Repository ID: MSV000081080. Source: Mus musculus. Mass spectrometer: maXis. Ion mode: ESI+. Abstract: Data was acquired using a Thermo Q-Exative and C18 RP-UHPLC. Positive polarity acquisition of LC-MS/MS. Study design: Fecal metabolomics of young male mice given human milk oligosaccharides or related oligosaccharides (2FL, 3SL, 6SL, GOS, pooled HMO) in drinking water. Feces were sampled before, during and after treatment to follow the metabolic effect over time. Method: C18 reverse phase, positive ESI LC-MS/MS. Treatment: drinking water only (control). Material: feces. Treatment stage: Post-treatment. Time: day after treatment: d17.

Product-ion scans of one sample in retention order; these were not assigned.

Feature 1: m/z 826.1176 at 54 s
50-100% at m/z 622.029.
15-50% at m/z 188.071	205.097	623.030.
0-15% at m/z 146.059	159.090	189.072	206.100	540.006	624.036.

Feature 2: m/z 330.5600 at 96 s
50-100% at m/z 162.055.
15-50% at m/z 246.006	264.017	282.028.
0-15% at m/z 116.048	134.060	144.045	148.039	149.045	163.058	174.022	184.006	189.017	190.016	190.049	192.033	200.001	202.018	206.012	208.061	210.044	215.998	218.012	220.027	224.023	228.056	229.154	234.009	236.023	238.038	247.009	254.033	256.048	265.020	283.034	300.037.

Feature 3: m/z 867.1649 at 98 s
50-100% at m/z 453.060.
15-50% at m/z 454.063	471.070.
0-15% at m/z 162.054	208.060	246.007	247.011	264.017	282.029	283.032	300.037	455.065	456.053	457.049	472.073	473.070.

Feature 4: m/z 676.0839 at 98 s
50-100% at m/z 469.032.
15-50% at m/z 396.040	397.045	399.063	423.027	470.034.
0-15% at m/z 162.054	190.047	208.061	213.123	246.008	262.055	279.998	323.088	353.054	365.005	366.011	369.052	378.026	379.037	381.048	392.016	395.036	397.099	398.048	400.070	422.025	423.087	424.032	425.041	426.042	427.046	441.031	451.022	467.038	471.027.

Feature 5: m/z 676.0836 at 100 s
50-100% at m/z 469.032.
15-50% at m/z 378.033	379.035	397.047	399.059	423.028	425.040	470.034.
0-15% at m/z 146.056	162.055	190.050	208.058	282.030	330.136	353.049	354.053	363.039	368.052	375.003	381.050	382.108	395.041	396.041	400.067	401.074	411.033	424.030	426.036	441.034	443.045	450.030	451.018	452.024	458.082	467.036	471.033.

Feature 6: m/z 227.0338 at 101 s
50-100% at m/z 144.043	162.055.
15-50% at m/z 116.048	134.061	172.002	174.023	190.017	199.998	202.017	206.013	208.030	218.014	220.027	223.015	224.021.
0-15% at m/z 85.086	93.068	105.069	108.082	113.959	115.864	117.038	121.057	141.068	146.059	148.036	163.060	164.055	165.026	175.006	176.002	183.016	184.008	197.000	209.031	222.014.

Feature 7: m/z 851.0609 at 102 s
50-100% at m/z 230.043.
15-50% at m/z 231.045	437.083	439.069.
0-15% at m/z 132.108	143.044	162.053	189.160	190.053	208.056	231.170	248.054	272.009	309.070	326.207	354.035	375.068	383.115	412.002	434.685	435.017	438.084	440.084	442.082	455.086	457.084	458.076	469.039	499.115	515.981	538.013	551.557	622.024	644.006	645.012	807.980.

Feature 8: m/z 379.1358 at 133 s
50-100% at m/z 216.087.
15-50% at m/z 204.087	240.089	246.097	258.100	286.092.
0-15% at m/z 107.052	128.036	132.083	136.075	140.070	185.082	193.096	202.068	203.082	215.069	217.092	218.099	230.103	231.105	234.126	241.096	242.104	244.080	247.094	259.105	260.105	269.095	283.095	283.129	285.109	315.115	322.174	347.109	364.173	370.225.

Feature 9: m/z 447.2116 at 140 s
50-100% at m/z 145.028	177.055.
15-50% at m/z 175.038.
0-15% at m/z 87.010	115.087	116.069	117.032	134.045	136.077	137.059	146.034	149.057	150.059	152.077	165.053	167.117	175.084	178.059	179.065	189.043	191.075	210.116	221.093	228.064	228.135	235.110	244.145	245.181	247.952	251.074	281.036	294.089	311.090	323.095	341.102	359.114.

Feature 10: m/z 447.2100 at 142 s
50-100% at m/z 177.055.
15-50% at m/z 145.029.
0-15% at m/z 84.082	107.050	133.059	138.053	146.033	148.054	149.061	150.103	159.098	163.080	165.055	173.128	175.039	178.058	183.124	198.089	202.062	205.053	224.163	248.130	251.140	295.156	311.089	313.050	323.083	327.086	330.120	331.222	336.115	342.052	348.137	351.798	359.110	430.187.

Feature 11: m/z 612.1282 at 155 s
50-100% at m/z 248.024	266.034	421.070.
15-50% at m/z 230.011	422.072	439.080.
0-15% at m/z 116.068	130.046	146.060	173.095	184.009	186.023	192.063	202.014	204.034	213.124	220.027	225.096	227.084	231.015	232.016	237.028	240.056	249.026	252.015	257.032	267.036	268.040	270.025	284.044	284.091	285.045	335.043	403.056	423.077	440.086.

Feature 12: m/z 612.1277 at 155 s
50-100% at m/z 248.022	266.034	421.069.
15-50% at m/z 230.012	422.073	439.079.
0-15% at m/z 86.097	110.068	116.070	130.090	146.059	182.078	186.025	192.065	202.019	220.029	222.041	231.018	238.037	240.052	241.101	249.028	250.027	261.143	265.096	267.036	268.030	284.043	285.047	297.158	320.142	404.073	405.097	423.073	425.060	440.081.

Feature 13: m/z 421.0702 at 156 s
50-100% at m/z 146.059	230.013	248.023	266.032.
15-50% at m/z 110.069	127.021	130.046	136.075	143.118	162.056	168.138	172.004	184.005	192.063	192.100	197.103	198.125	202.019	204.030	204.077	209.091	214.051	215.103	221.126	222.044	230.081	239.037	240.054	245.091	246.118	247.106	249.025	280.101	284.043	375.157	376.146.

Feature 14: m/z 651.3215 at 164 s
50-100% at m/z 213.124.
15-50% at m/z 214.125	230.137	280.117	327.171	366.132.
0-15% at m/z 85.081	116.072	116.089	120.082	121.092	146.058	157.106	177.053	187.083	197.131	207.112	217.121	229.147	284.121	291.130	310.175	325.128	338.199	357.202	358.178	365.148	375.192	385.171	390.709	393.201	400.189	403.193	440.140	548.219	598.474.

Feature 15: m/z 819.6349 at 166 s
50-100% at m/z 245.149.
15-50% at m/z 138.053	168.043	204.087	227.138	246.150	502.247	754.322.
0-15% at m/z 88.074	126.058	157.133	168.065	178.085	183.112	185.128	189.088	191.118	247.129	300.120	315.152	375.209	383.193	393.220	443.249	462.207	484.242	503.256	506.075	524.094	579.298	608.260	615.336	622.067	727.165	748.369	817.421.

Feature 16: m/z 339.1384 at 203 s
50-100% at m/z 182.048	208.028	222.070	265.086.
15-50% at m/z 103.053	106.064	107.050	116.069	133.076	134.059	136.072	147.046	163.047	169.065	172.031	179.155	183.096	187.073	190.042	207.112	221.121	228.101	236.102	237.092	240.039	241.086	245.105	245.146	250.061	256.097	257.066	271.074	274.012	282.088	283.091	291.067.

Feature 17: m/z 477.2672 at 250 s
50-100% at m/z 405.245	477.266.
15-50% at m/z 406.248.
0-15% at m/z 107.085	116.069	120.078	125.060	137.062	145.102	147.123	159.121	161.093	177.163	180.102	187.110	187.148	190.066	203.144	215.140	237.083	247.082	253.085	271.108	272.037	333.178	347.206	351.188	352.177	369.195	399.120	406.291	407.250	419.260	433.149	460.341	475.258.

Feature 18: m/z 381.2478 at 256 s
50-100% at m/z 131.070.
15-50% at m/z 103.074	379.203	379.243.
0-15% at m/z 84.081	85.064	95.084	112.118	118.116	119.085	120.078	123.111	127.083	132.070	133.097	137.059	143.055	145.105	154.060	159.077	163.110	171.081	177.054	179.182	188.036	189.092	203.102	203.142	207.153	211.147	225.126	232.142	238.052	271.166	304.189	365.193.

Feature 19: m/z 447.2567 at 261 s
50-100% at m/z 375.234	447.256.
15-50% at m/z 376.236.
0-15% at m/z 88.022	93.070	107.085	110.070	129.053	132.102	134.028	135.118	136.063	137.057	137.094	143.079	145.102	147.116	159.115	160.091	161.134	163.113	171.115	173.131	177.056	191.103	195.137	215.138	225.123	244.099	275.203	279.229	287.161	293.213	317.197	377.241	445.262.

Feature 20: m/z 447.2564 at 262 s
50-100% at m/z 375.235	447.257.
15-50% at m/z 376.238.
0-15% at m/z 95.050	109.103	110.070	124.074	131.091	136.063	147.081	147.118	149.133	151.037	156.073	157.102	158.123	163.116	173.128	174.057	177.056	187.146	189.091	203.144	207.078	218.125	225.091	264.139	279.231	287.160	291.198	351.181	369.189	377.238	395.292	445.163	445.257.

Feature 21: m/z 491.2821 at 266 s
50-100% at m/z 419.261	491.282.
15-50% at m/z 420.262.
0-15% at m/z 84.080	95.054	105.070	107.084	119.084	120.080	130.086	135.117	173.056	187.144	192.113	200.080	203.143	207.098	217.080	223.154	251.186	255.171	262.137	312.195	333.171	351.184	361.216	369.196	375.223	389.246	407.252	411.232	419.317	421.268	475.312	476.320	489.306.

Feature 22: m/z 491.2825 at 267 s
50-100% at m/z 419.261	491.281.
15-50% at m/z 420.263.
0-15% at m/z 84.080	105.073	109.099	117.070	121.102	123.115	133.101	135.080	143.088	145.100	147.118	149.095	149.130	157.101	161.061	171.081	180.100	185.097	201.128	211.145	217.087	227.141	255.166	351.184	361.220	368.134	389.243	407.247	421.264	430.304	433.279	434.280	489.302.

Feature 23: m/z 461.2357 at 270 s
50-100% at m/z 389.213	461.237.
15-50% at m/z 130.052	132.104	156.106	171.113	177.053	177.128	187.144	215.146	331.208	332.210	390.215	459.286.
0-15% at m/z 93.068	120.081	123.079	138.056	145.098	148.058	153.090	157.106	166.086	167.073	203.067	228.044	243.212	249.080	267.178	277.214	279.214	281.191	287.166	288.141	303.071	446.224.

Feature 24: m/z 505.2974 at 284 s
50-100% at m/z 433.276	505.297.
15-50% at m/z 434.279.
0-15% at m/z 95.086	107.086	110.073	121.100	123.079	133.102	135.081	137.060	143.118	145.098	147.080	147.116	161.132	171.117	173.132	189.129	191.145	193.161	199.061	207.137	221.152	223.144	233.153	277.216	289.176	314.186	355.262	393.243	394.960	448.304	487.308	502.328	503.317.

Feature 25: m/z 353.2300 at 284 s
50-100% at m/z 353.227.
15-50% at m/z 91.054	105.070	109.099	119.086	121.100	142.073	143.084	147.118	157.100	159.115	179.071	183.117	185.133	213.165.
0-15% at m/z 81.069	95.087	99.080	131.085	133.103	145.104	169.100	173.130	173.152	196.130	211.151	215.174	228.184	239.172	247.086	254.198	271.181	277.211	337.244	351.134	351.216.

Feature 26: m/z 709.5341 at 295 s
50-100% at m/z 361.284	379.294.
15-50% at m/z 344.256	362.287	380.297.
0-15% at m/z 107.084	147.087	163.072	175.077	194.122	201.127	203.106	228.181	237.187	245.189	247.205	249.186	255.171	267.134	273.183	283.187	290.213	303.167	305.173	339.169	345.260	353.232	355.262	363.285	379.243	379.360	381.298	423.226	452.252	481.240	627.372.

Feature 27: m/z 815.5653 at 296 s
50-100% at m/z 353.247	355.262	373.273.
15-50% at m/z 271.168	335.236	354.250	356.266	371.257	389.267.
0-15% at m/z 145.102	159.117	161.133	173.131	193.123	195.138	207.137	227.143	235.147	245.154	246.156	253.157	259.166	272.173	285.184	297.186	317.226	319.243	336.239	337.251	357.266	369.242	372.260	374.275	379.294	390.270	391.281.

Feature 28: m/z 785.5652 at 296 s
50-100% at m/z 361.284	379.294.
15-50% at m/z 365.315	380.297.
0-15% at m/z 137.057	145.027	151.110	163.075	217.121	245.190	255.175	273.183	277.217	278.223	290.211	299.197	300.197	317.208	344.259	345.261	348.288	355.263	359.191	362.287	363.293	366.322	377.230	378.235	379.244	380.245	381.224	381.259	381.300	383.326	427.247	429.257.

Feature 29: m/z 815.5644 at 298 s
50-100% at m/z 353.247	355.262	371.257.
15-50% at m/z 335.237	356.266	372.260	373.273	389.267	407.276.
0-15% at m/z 159.116	161.132	193.122	199.146	213.164	229.161	243.140	245.154	261.183	271.169	313.216	317.227	319.243	325.254	337.250	351.232	352.230	354.250	357.267	369.241	370.243	374.276	390.270	391.279	408.282	409.216	409.284.

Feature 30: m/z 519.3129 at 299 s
50-100% at m/z 447.293	519.313.
15-50% at m/z 448.295.
0-15% at m/z 86.095	120.081	132.082	144.082	158.083	169.133	171.091	172.077	181.095	197.108	197.127	199.087	200.144	215.118	227.156	228.153	243.111	279.170	328.201	356.191	389.250	390.250	449.297.

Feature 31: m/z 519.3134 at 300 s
50-100% at m/z 447.292	519.314.
15-50% at m/z 448.296.
0-15% at m/z 215.119	227.157	259.182	260.183	389.250	449.296.

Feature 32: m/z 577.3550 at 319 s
50-100% at m/z 577.355.
15-50% at m/z 505.334.
0-15% at m/z 86.098	103.055	116.071	120.080	142.941	176.106	188.145	245.163	263.140	289.190	290.196	317.185	318.188	447.293	506.337	507.340	508.341	575.321.

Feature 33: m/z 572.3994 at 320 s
50-100% at m/z 131.070.
15-50% at m/z 103.074	505.336.
0-15% at m/z 95.085	117.091	123.078	132.073	142.938	145.105	149.072	170.116	189.114	219.134	221.132	237.159	242.247	259.173	272.170	277.207	280.163	285.937	309.203	332.172	335.180	419.281	450.157	453.276	455.297	471.276	472.273	490.282	553.246	554.391	569.344	570.285	570.342.

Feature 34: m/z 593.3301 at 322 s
50-100% at m/z 180.102	593.326.
15-50% at m/z 120.079	177.055	238.086	303.169	591.333.
0-15% at m/z 87.097	124.072	128.020	133.031	149.100	181.105	207.115	228.040	253.138	256.094	283.113	293.169	299.147	301.108	307.142	323.176	326.688	335.135	343.166	344.170	345.175	431.278	475.290	492.285	519.313	529.223	553.242	571.265	573.325.

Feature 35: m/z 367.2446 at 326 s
50-100% at m/z 367.245.
15-50% at m/z 159.116	365.228	365.267.
0-15% at m/z 79.050	93.068	105.071	108.975	148.073	149.135	153.069	154.118	155.090	161.132	163.088	165.977	177.085	209.126	211.147	222.129	222.743	243.130	248.723	253.087	255.220	257.129	259.795	269.180	269.235	270.241	289.156	296.114	334.314	337.165	348.294	349.227.

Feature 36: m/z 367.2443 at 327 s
50-100% at m/z 367.243.
15-50% at m/z 175.147	365.264.
0-15% at m/z 98.068	108.090	117.064	121.101	123.082	131.043	133.122	136.125	141.054	145.100	150.100	152.077	163.150	181.098	185.129	191.108	200.151	203.141	206.052	207.115	222.144	223.150	225.165	229.062	247.138	248.146	252.913	275.132	306.131	334.310	351.348	355.169	357.082.

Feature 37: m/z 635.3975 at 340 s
50-100% at m/z 635.397.
15-50% at m/z 563.375.
0-15% at m/z 107.085	197.094	223.172	279.232	293.210	321.254	325.177	325.237	326.241	333.204	334.205	337.234	371.241	506.337	563.462	564.380	565.380	573.380.

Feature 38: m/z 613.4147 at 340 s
50-100% at m/z 131.070.
15-50% at m/z 103.075.
0-15% at m/z 87.045	91.054	95.085	97.100	104.078	104.108	109.102	112.078	117.089	132.076	133.069	135.118	161.142	162.056	175.136	177.131	177.168	206.044	207.047	208.061	219.159	229.164	247.153	261.221	279.231	285.238	305.196	337.240	344.122	355.265	357.276	418.301	611.260	611.492.

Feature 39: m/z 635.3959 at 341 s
50-100% at m/z 635.397.
15-50% at m/z 563.377.
0-15% at m/z 95.083	109.100	172.095	175.152	186.094	219.135	263.090	275.180	287.138	298.214	309.261	313.201	314.215	325.247	333.206	337.235	355.258	357.275	371.243	373.270	385.213	411.217	428.268	429.271	431.240	439.740	447.249	447.282	505.340	564.380	565.382	566.383	622.809	626.227.

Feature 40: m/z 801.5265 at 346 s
50-100% at m/z 411.251	413.266.
15-50% at m/z 412.254.
0-15% at m/z 414.269	415.270	429.261	431.274.
